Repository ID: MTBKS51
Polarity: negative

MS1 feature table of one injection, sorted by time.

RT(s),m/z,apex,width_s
627,134.894,2.3e1,9
627,114.931,1.0e1,7
627,165.862,3.0e0,4
628,162.834,2.4e1,9
628,159.865,1.2e1,7
628,151.868,8.1e0,4
628,160.841,3.2e1,14
628,125.925,1.5e1,5
628,118.938,5.1e0,6
629,103.919,1.3e1,6
629,249.146,1.2e1,4
629,118.918,5.1e0,4
630,125.870,3.9e1,23
630,155.861,5.4e0,5
631,168.833,2.0e1,8
631,205.833,1.3e1,3
632,137.006,3.9e1,29
632,100.931,2.3e1,14
632,418.966,1.5e1,6
632,425.093,5.1e0,6
632,195.804,2.2e1,3
633,162.839,2.1e1,9
633,172.830,1.4e1,8
633,198.869,4.1e0,4
633,160.838,2.6e1,4
633,141.868,1.3e1,6
633,118.925,1.0e1,7
633,118.987,7.1e0,3
633,123.902,5.1e0,5
633,138.874,3.0e0,5
634,117.926,2.7e1,5
634,195.806,2.5e1,3
634,162.979,1.2e1,6
634,146.934,1.1e1,6
634,127.933,5.1e0,3
635,159.867,1.3e1,3
636,197.803,3.8e1,37
636,112.980,8.1e0,5
636,126.874,3.0e0,4
636,132.897,3.0e0,5
637,172.826,1.9e1,5
637,101.937,8.1e0,6
638,117.921,2.0e1,3
638,169.898,3.0e0,3
638,197.809,2.8e1,5
638,418.957,9.1e0,9
639,162.836,2.3e1,8
639,114.929,1.2e1,5
639,157.857,7.3e0,7
640,162.977,1.3e1,4
640,199.848,1.3e1,4
640,143.987,5.1e0,5
640,176.832,4.1e0,4
641,183.012,1.3e1,8
641,379.203,5.1e0,7
641,100.930,2.7e1,5
641,127.866,2.4e1,12
642,125.925,1.9e1,6
642,164.838,1.2e1,8
642,334.780,4.1e0,5
643,134.893,1.6e1,3
643,174.824,1.4e1,5
643,187.847,1.0e1,5
643,179.842,7.1e0,4
644,102.948,2.2e1,4
644,207.828,8.1e0,3
644,190.929,4.1e0,5
645,311.162,5.1e0,11
645,118.899,4.1e0,3
646,217.851,9.1e0,5
647,199.848,1.3e1,4
647,160.842,2.5e1,8
647,339.197,1.6e1,11
647,134.983,9.5e0,10
647,129.867,8.1e0,5
647,144.923,7.1e0,3
648,134.895,1.4e1,5
648,173.874,1.4e1,3
648,125.923,1.2e1,3
648,145.922,1.1e1,4
648,157.865,6.1e0,5
648,168.833,1.5e1,4
648,272.784,7.1e0,3
649,143.863,1.1e1,6
649,141.865,1.1e1,10
649,118.988,9.1e0,4
650,405.260,2.3e1,9
650,197.806,3.0e1,7
650,102.943,1.8e1,7
650,187.976,5.1e0,10
651,117.928,2.1e1,8
651,118.928,8.1e0,8
651,134.890,2.3e1,9
651,100.930,2.1e1,10
651,183.014,1.0e1,3
652,164.834,1.3e1,6
653,153.870,8.5e0,5
654,117.924,2.2e1,4
654,168.837,1.1e1,5
654,180.855,5.1e0,4
654,159.867,1.1e1,8
655,177.847,9.0e0,5
655,170.833,2.1e1,5
655,123.896,4.2e0,4
656,195.804,2.5e1,4
656,103.918,1.2e1,5
656,418.959,1.0e1,6
656,187.856,6.1e0,7
656,100.934,2.1e1,5
656,173.867,1.1e1,5
656,118.994,8.1e0,4
656,201.795,7.1e0,9
657,199.802,1.5e1,10
657,114.933,1.0e1,7
657,187.979,6.5e0,4
657,117.927,2.8e1,32
657,102.948,2.3e1,25
657,206.971,1.6e1,24
657,134.984,1.2e1,5
657,136.888,1.1e1,4
658,162.978,1.2e1,9
658,151.875,9.1e0,4
658,141.870,1.3e1,13
658,174.834,8.8e0,5
659,143.987,5.0e0,4
659,125.926,1.8e1,7
659,178.978,6.1e0,4
660,160.839,3.1e1,21
660,127.869,2.7e1,26
660,164.831,1.2e1,4
660,199.849,1.2e1,6
660,112.983,7.1e0,5
660,180.859,6.1e0,5
660,206.822,6.1e0,5
661,197.854,9.6e0,3
661,144.924,9.1e0,7
662,100.930,1.8e1,4
662,340.202,6.1e0,8
662,126.925,5.1e0,6
662,215.873,5.1e0,4
663,134.988,1.3e1,5
663,161.859,1.6e1,4
663,334.796,4.1e0,3
664,100.934,2.3e1,5
664,117.923,2.3e1,4
664,143.863,1.0e1,7
664,177.843,8.1e0,2
664,123.903,6.1e0,6
664,128.933,4.1e0,3
664,146.942,1.0e1,6
664,104.925,4.1e0,5
665,100.929,2.6e1,13
665,378.768,5.1e0,6
666,172.828,2.0e1,6
666,137.007,3.8e1,31
666,170.832,2.4e1,3
666,125.922,1.6e1,7
667,168.833,1.5e1,7
667,144.918,9.5e0,4
667,485.267,9.1e0,9
667,201.796,6.1e0,4
667,216.855,1.1e1,4
667,187.974,6.7e0,3
667,104.925,4.1e0,5
668,135.897,7.5e0,7
668,189.852,4.1e0,5
668,265.142,2.3e1,6
669,179.838,7.1e0,4
669,162.836,3.5e1,47
670,114.932,1.3e1,5
670,161.861,1.5e1,3
671,112.980,6.1e0,4
671,206.968,1.4e1,6
671,134.988,1.1e1,4
671,208.830,5.1e0,5
672,141.865,1.1e1,12
673,183.013,1.0e1,5
673,178.976,9.1e0,8
673,207.825,7.1e0,6
674,144.924,1.0e1,5
674,172.823,1.6e1,6
674,207.834,1.2e1,4
675,187.850,9.1e0,5
675,405.267,2.3e1,8
675,169.885,6.8e0,4
677,168.833,1.2e1,5
677,135.896,7.1e0,4
677,227.786,3.0e0,4
677,134.984,1.6e1,3
677,339.200,1.4e1,4
677,118.897,5.1e0,6
678,195.809,3.3e1,16
678,197.808,3.8e1,9
678,143.860,7.1e0,5
680,161.854,1.6e1,6
680,103.914,1.4e1,4
680,134.988,9.1e0,6
680,146.932,1.1e1,4
681,125.924,1.4e1,6
681,114.930,1.1e1,6
